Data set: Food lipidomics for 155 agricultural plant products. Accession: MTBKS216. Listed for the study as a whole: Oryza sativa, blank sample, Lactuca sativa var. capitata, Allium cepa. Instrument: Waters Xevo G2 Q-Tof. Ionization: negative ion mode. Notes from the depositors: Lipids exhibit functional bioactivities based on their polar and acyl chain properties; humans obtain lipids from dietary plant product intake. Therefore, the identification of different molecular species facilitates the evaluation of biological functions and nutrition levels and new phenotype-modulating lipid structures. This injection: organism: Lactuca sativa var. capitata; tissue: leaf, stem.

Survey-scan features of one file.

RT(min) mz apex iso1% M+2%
11.45 146.880 2.0e2 - -
11.45 127.053 1.6e2 - -
11.46 136.049 1.2e2 - -
11.46 485.285 2.0e2 - -
11.46 146.962 1.7e2 - -
11.47 107.024 1.6e2 - -
11.47 197.808 2.8e2 - -
11.47 697.488 1.6e2 - -
11.48 693.449 5.3e2 - -
11.49 187.941 2.4e2 - -
11.49 669.469 1.8e2 - -
11.49 122.032 4.8e2 - -
11.49 142.882 2.7e2 - -
11.49 123.060 2.0e2 - -
11.49 318.716 1.5e2 - -
11.50 167.878 1.5e2 - -
11.50 672.470 3.4e2 - -
11.51 148.052 2.9e2 - -
11.51 146.972 1.4e2 - -
11.51 124.052 3.4e2 - -
11.51 134.034 2.0e2 - -
11.53 693.449 4.2e2 - -
11.53 139.007 2.3e2 - -
11.53 113.000 2.1e2 - -
11.53 221.842 2.0e2 - -
11.53 322.718 1.9e2 - -
11.54 144.878 2.5e2 - -
11.54 137.038 2.0e2 - -
11.55 428.627 1.6e2 - -
11.56 694.454 2.3e2 - -
11.57 195.814 2.4e2 - -
11.57 182.832 2.9e2 - -
11.57 146.966 2.8e2 - -
11.58 691.427 2.6e2 - -
11.58 485.284 1.6e2 - -
11.58 187.944 1.3e2 - -
11.58 197.808 3.2e2 - -
11.58 226.901 1.7e2 - -
11.59 324.716 1.6e2 - -
11.59 257.818 1.4e2 - -
11.60 669.446 3.0e2 - -
11.60 119.947 1.7e2 - -
11.60 199.805 1.6e2 - -
11.60 693.449 4.4e2 - -
11.60 320.719 3.2e2 - -
11.60 121.044 2.3e2 - -
11.60 670.465 1.7e2 - -
11.61 144.886 2.6e2 - -
11.61 139.052 2.6e2 - -
11.61 672.466 2.2e2 - -
11.61 219.845 1.5e2 - -
11.61 669.455 3.3e2 - -
11.61 318.714 2.0e2 - -
11.62 320.716 3.8e2 - -
11.62 697.487 1.5e2 - -
11.62 754.422 1.4e2 - -
11.63 106.041 3.0e2 - -
11.63 110.041 2.6e2 - -
11.63 123.057 2.0e2 - -
11.64 219.846 2.5e2 - -
11.65 195.809 2.3e2 - -
11.65 142.888 2.1e2 - -
11.65 137.040 1.4e2 - -
11.65 671.460 5.5e2 - -
11.65 201.958 2.1e2 - -
11.65 136.054 2.2e2 - -
11.65 221.846 1.5e2 - -
11.65 130.044 1.4e2 - -
11.65 125.037 1.3e2 - -
11.66 144.881 2.1e2 - -
11.66 696.472 2.4e2 - -
11.67 123.059 2.2e2 - -
11.67 322.714 2.1e2 - -
11.67 137.034 2.0e2 - -
11.67 693.462 1.9e2 - -
11.69 106.042 2.9e2 - -
11.69 197.809 2.3e2 - -
11.70 144.884 2.9e2 - -
11.70 120.056 4.8e2 - -
11.70 146.971 3.3e2 - -
11.71 485.284 1.7e2 - -
11.72 322.718 4.2e2 - -
11.72 148.054 1.9e2 - -
11.72 195.814 3.3e2 - -
11.72 127.051 1.3e2 - -
11.72 124.050 2.0e2 - -
11.72 201.963 1.5e2 - -
11.74 197.814 3.0e2 - -
11.74 195.810 2.3e2 - -
11.74 123.059 1.9e2 - -
11.75 181.937 2.3e2 - -
11.75 142.887 2.2e2 - -
11.76 119.949 2.5e2 - -
11.77 672.476 3.3e2 - -
11.77 110.039 1.4e2 - -
11.77 142.883 2.6e2 - -
11.78 696.461 2.9e2 - -
11.78 197.811 2.5e2 - -
11.78 697.494 2.1e2 - -
11.79 669.430 3.0e2 - -
